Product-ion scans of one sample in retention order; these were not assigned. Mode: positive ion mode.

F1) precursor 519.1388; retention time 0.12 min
High [>25%]: 167.055	299.062
Mid [5-25%]: 73.048	91.058	149.045	239.094	281.051	335.246	344.977	359.028	415.036
Low [<5%]: 61.006	82.928	225.043	292.071	335.204	423.833

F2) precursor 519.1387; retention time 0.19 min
High [>25%]: 167.055	299.062
Mid [5-25%]: 73.047	91.058	149.045	223.063	239.095	281.052	335.259	344.977	359.026	415.036
Low [<5%]: 82.935	225.045	274.198	283.030	300.012	469.935

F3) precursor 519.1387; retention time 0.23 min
High [>25%]: 167.056	299.062
Mid [5-25%]: 73.047	91.058	149.045	239.095	281.052	335.237	335.279	344.977	359.028	415.037
Low [<5%]: 82.940	82.986	134.084	223.062	239.066

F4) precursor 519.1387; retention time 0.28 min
High [>25%]: 167.056	299.062
Mid [5-25%]: 73.048	91.058	149.045	239.096	281.051	299.096	335.240	335.280	344.975	359.028	415.036
Low [<5%]: 82.944	223.062	225.042	326.964

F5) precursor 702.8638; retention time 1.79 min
High [>25%]: 226.951
Mid [5-25%]: 90.977	158.964	294.939	362.927	430.912
Low [<5%]: 219.084	235.057	242.925

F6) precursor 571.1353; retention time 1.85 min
High [>25%]: 389.055	409.082
Mid [5-25%]: 245.014	263.023	287.024	323.023	335.150	335.184	335.263	341.033	353.075	369.099	371.046	461.129	521.392

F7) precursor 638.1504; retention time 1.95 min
High [>25%]: 275.992	378.024
Mid [5-25%]: 215.972	244.004	262.013	278.007	286.014	290.009	304.024	311.992	346.033	364.046	508.090
Low [<5%]: 183.982	335.091	335.125	346.109	360.013

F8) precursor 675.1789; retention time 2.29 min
High [>25%]: 261.005	277.000	347.042	365.052
Mid [5-25%]: 234.989	278.009	279.013	287.021	364.045
Low [<5%]: 158.974	245.011	262.011	263.020	305.029	329.030	378.026	513.123	651.061

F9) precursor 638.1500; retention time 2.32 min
High [>25%]: 275.993	378.024
Mid [5-25%]: 215.972	244.003	262.013	286.013	290.008	304.023	346.034	360.013	364.045	508.087
Low [<5%]: 220.003	259.998	271.998	278.008	298.014	311.993

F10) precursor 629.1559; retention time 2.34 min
High [>25%]: 369.030
Mid [5-25%]: 211.008	242.998	266.998	269.013	295.029	321.008	323.060	337.040	337.086	349.071	351.019	499.093
Low [<5%]: 131.070	253.019	293.014	309.007	355.051

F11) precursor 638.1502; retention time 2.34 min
High [>25%]: 275.993	378.024
Mid [5-25%]: 215.971	220.003	244.003	262.013	286.014	290.010	304.024	346.035	364.045	508.088
Low [<5%]: 183.982	238.014	257.010	278.008	298.015	360.012

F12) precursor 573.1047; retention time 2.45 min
High [>25%]: 395.076	557.107
Mid [5-25%]: 335.072	335.108	335.177	365.065	367.080	443.105	539.100
Low [<5%]: 66.016	91.113	142.962	162.082	336.290

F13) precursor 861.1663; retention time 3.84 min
High [>25%]: 287.055	681.123
Mid [5-25%]: 167.943	259.062	335.031	335.064	395.076	410.693	460.692	529.114	557.111	594.394	655.869	670.470	746.344	843.156	861.165

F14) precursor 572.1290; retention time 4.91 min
High [>25%]: 97.029
Mid [5-25%]: 98.032	477.072
Low [<5%]: 99.033	105.034	237.076	341.052	373.044

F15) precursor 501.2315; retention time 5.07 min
High [>25%]: 231.175	333.081	453.300	455.197
Mid [5-25%]: 58.010	103.974	147.116	175.148	186.910	209.081	230.026	306.682	413.066	455.316	465.296	482.004

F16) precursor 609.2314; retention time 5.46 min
High [>25%]: 609.231
Mid [5-25%]: 335.118	398.134
Low [<5%]: 50.032	59.963	82.927	235.179	320.278	335.154	335.180	368.125	409.707	412.151	491.380	579.214

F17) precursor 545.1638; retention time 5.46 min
High [>25%]: 203.053	545.170
Mid [5-25%]: 267.327	317.084

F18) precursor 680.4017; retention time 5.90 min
High [>25%]: 455.316
Mid [5-25%]: 315.195	383.258	437.305
Low [<5%]: 180.086	297.184	407.295	419.294	483.311

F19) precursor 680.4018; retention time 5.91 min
High [>25%]: 455.315
Mid [5-25%]: 135.823	294.166	315.197	335.175	335.219	364.029	383.259	416.054	437.304	552.828	574.834	670.502
Low [<5%]: 62.938

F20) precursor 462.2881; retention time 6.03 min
High [>25%]: 221.190	265.197	283.207
Mid [5-25%]: 82.936	97.102	169.103	203.179	224.742	335.233	335.292

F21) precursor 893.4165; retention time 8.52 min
High [>25%]: 333.151	335.258	372.988	615.193
Mid [5-25%]: 198.969	298.952	334.154	336.968	354.977	407.188	633.204
Low [<5%]: 95.086	262.930	270.957	280.941	294.957	335.194	449.198

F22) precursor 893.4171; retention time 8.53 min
High [>25%]: 333.151	335.258	354.978	372.989	615.192	633.203
Mid [5-25%]: 280.940	298.951	336.967	407.188	449.202
Low [<5%]: 198.969	262.931	294.957	318.956	334.153	631.053	674.002

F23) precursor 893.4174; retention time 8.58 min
High [>25%]: 333.151	335.258	372.990	615.194	633.205
Mid [5-25%]: 66.985	79.878	80.031	183.885	294.960	298.951	319.090	354.977	377.084	387.019	407.188	421.754	747.747

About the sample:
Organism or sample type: Amelanchier arborea
Mass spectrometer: Orbitrap Fusion
Study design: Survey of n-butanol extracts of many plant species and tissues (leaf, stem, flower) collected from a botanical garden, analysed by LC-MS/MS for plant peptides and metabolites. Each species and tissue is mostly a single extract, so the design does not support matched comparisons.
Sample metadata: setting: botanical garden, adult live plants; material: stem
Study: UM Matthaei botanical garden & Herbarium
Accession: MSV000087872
